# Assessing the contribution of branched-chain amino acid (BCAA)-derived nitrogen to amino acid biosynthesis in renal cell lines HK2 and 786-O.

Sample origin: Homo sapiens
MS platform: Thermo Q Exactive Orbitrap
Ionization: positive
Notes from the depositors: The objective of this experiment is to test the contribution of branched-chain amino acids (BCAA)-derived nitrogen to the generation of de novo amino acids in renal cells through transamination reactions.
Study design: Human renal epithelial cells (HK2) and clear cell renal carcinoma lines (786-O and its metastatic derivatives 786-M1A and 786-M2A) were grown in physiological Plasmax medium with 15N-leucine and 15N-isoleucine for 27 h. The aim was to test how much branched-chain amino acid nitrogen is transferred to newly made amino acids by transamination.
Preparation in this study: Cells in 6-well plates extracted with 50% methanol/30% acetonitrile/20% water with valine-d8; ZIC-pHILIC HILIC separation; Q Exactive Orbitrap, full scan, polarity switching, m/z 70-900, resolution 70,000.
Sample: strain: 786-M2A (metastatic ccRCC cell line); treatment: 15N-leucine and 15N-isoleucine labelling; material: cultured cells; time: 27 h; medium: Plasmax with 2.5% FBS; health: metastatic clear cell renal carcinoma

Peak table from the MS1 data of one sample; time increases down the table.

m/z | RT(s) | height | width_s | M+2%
388.253 | 824 | 1.2e5 | 13 | -
372.065 | 824 | 1.1e5 | 48 | -
156.076 | 825 | 6.2e5 | 65 | -
93.056 | 825 | 2.2e5 | 5 | -
664.673 | 825 | 2.1e5 | 9 | -
714.892 | 825 | 1.8e5 | 11 | -
619.691 | 825 | 1.4e5 | 8 | -
88.050 | 825 | 1.2e5 | 46 | -
115.075 | 825 | 1.1e5 | 170 | -
144.102 | 825 | 1.1e5 | 23 | -
310.206 | 825 | 1.0e5 | 25 | -
186.912 | 825 | 9.6e4 | 24 | -
661.203 | 827 | 1.7e5 | 11 | -
141.051 | 827 | 1.5e5 | 52 | -
716.636 | 827 | 1.5e5 | 4 | -
284.888 | 827 | 1.3e5 | 41 | -
221.138 | 827 | 1.2e5 | 6 | -
193.094 | 827 | 1.1e5 | 14 | -
220.177 | 827 | 9.8e4 | 126 | -
621.065 | 828 | 3.6e5 | 9 | -
712.788 | 828 | 3.3e5 | 14 | -
137.051 | 829 | 6.6e5 | 14 | -
484.974 | 829 | 4.3e5 | 32 | -
714.640 | 829 | 4.2e5 | 9 | -
137.040 | 829 | 2.1e5 | 19 | -
316.187 | 829 | 1.6e5 | 23 | -
88.075 | 830 | 9.8e5 | 23 | -
98.984 | 830 | 8.6e5 | 11 | -
618.320 | 830 | 4.9e5 | 9 | -
137.049 | 830 | 4.4e5 | 17 | -
156.138 | 830 | 4.0e5 | 399 | -
716.302 | 830 | 3.8e5 | 10 | -
137.046 | 830 | 3.7e5 | 17 | -
110.060 | 830 | 3.3e5 | 17 | -
717.969 | 830 | 2.8e5 | 8 | -
138.090 | 830 | 2.4e5 | 9 | -
137.059 | 832 | 1.1e6 | 14 | -
502.001 | 832 | 9.2e5 | 27 | -
137.025 | 832 | 9.2e5 | 5 | -
185.128 | 832 | 8.7e5 | 14 | -
137.029 | 832 | 8.7e5 | 4 | -
88.112 | 832 | 5.8e5 | 240 | -
711.933 | 832 | 4.9e5 | 8 | -
714.555 | 832 | 3.6e5 | 13 | -
712.715 | 832 | 2.9e5 | 11 | -
622.691 | 832 | 2.7e5 | 17 | -
262.124 | 832 | 2.4e5 | 36 | -
78.033 | 832 | 1.1e5 | 14 | -
122.047 | 832 | 8.8e4 | 18 | -
94.065 | 833 | 7.7e5 | 15 | -
618.570 | 833 | 5.8e5 | 5 | -
250.037 | 833 | 4.7e5 | 10 | -
190.163 | 833 | 3.1e5 | 12 | -
92.048 | 833 | 2.5e5 | 6 | -
660.973 | 833 | 2.3e5 | 6 | -
151.032 | 833 | 1.9e5 | 336 | -
716.221 | 834 | 5.9e5 | 19 | -
716.387 | 834 | 4.8e5 | 10 | -
254.993 | 834 | 2.0e5 | 24 | -
103.086 | 834 | 1.9e5 | 4 | -
133.076 | 834 | 1.8e5 | 15 | -
715.804 | 835 | 5.7e5 | 10 | -
661.050 | 835 | 3.2e5 | 9 | -
106.028 | 835 | 2.8e5 | 14 | -
185.630 | 835 | 2.2e5 | 10 | -
331.009 | 835 | 9.2e4 | 10 | -
137.062 | 837 | 9.0e5 | 13 | -
93.056 | 837 | 6.5e5 | 11 | -
618.444 | 837 | 4.4e5 | 15 | -
715.637 | 837 | 2.8e5 | 30 | -
218.984 | 837 | 2.7e5 | 44 | -
714.724 | 837 | 2.5e5 | 23 | -
298.186 | 838 | 8.8e5 | 17 | -
137.090 | 838 | 7.3e5 | 11 | -
115.094 | 838 | 2.5e5 | 206 | -
405.198 | 838 | 1.8e5 | 195 | -
660.745 | 838 | 1.5e5 | 9 | -
715.969 | 839 | 8.5e5 | 18 | -
357.248 | 839 | 7.9e5 | 14 | -
710.645 | 839 | 5.2e5 | 19 | -
179.128 | 839 | 5.1e5 | 15 | -
212.105 | 839 | 1.6e5 | 10 | -
264.158 | 839 | 1.5e5 | 9 | -
716.053 | 841 | 6.6e5 | 31 | -
661.203 | 841 | 2.9e5 | 9 | -
405.008 | 841 | 2.5e5 | 9 | -
622.813 | 841 | 1.7e5 | 9 | -
713.215 | 841 | 1.5e5 | 10 | -
603.023 | 841 | 1.4e5 | 10 | -
598.066 | 842 | 6.5e5 | 10 | -
711.500 | 842 | 2.5e5 | 15 | -
714.891 | 842 | 2.4e5 | 10 | -
503.000 | 842 | 2.0e5 | 25 | -
422.035 | 842 | 1.9e5 | 11 | -
137.099 | 842 | 1.5e5 | 8 | -
618.818 | 843 | 6.3e5 | 9 | -
714.808 | 843 | 3.2e5 | 6 | -
220.182 | 843 | 2.4e5 | 8 | -
712.075 | 843 | 1.8e5 | 10 | -
716.637 | 843 | 1.3e5 | 6 | -
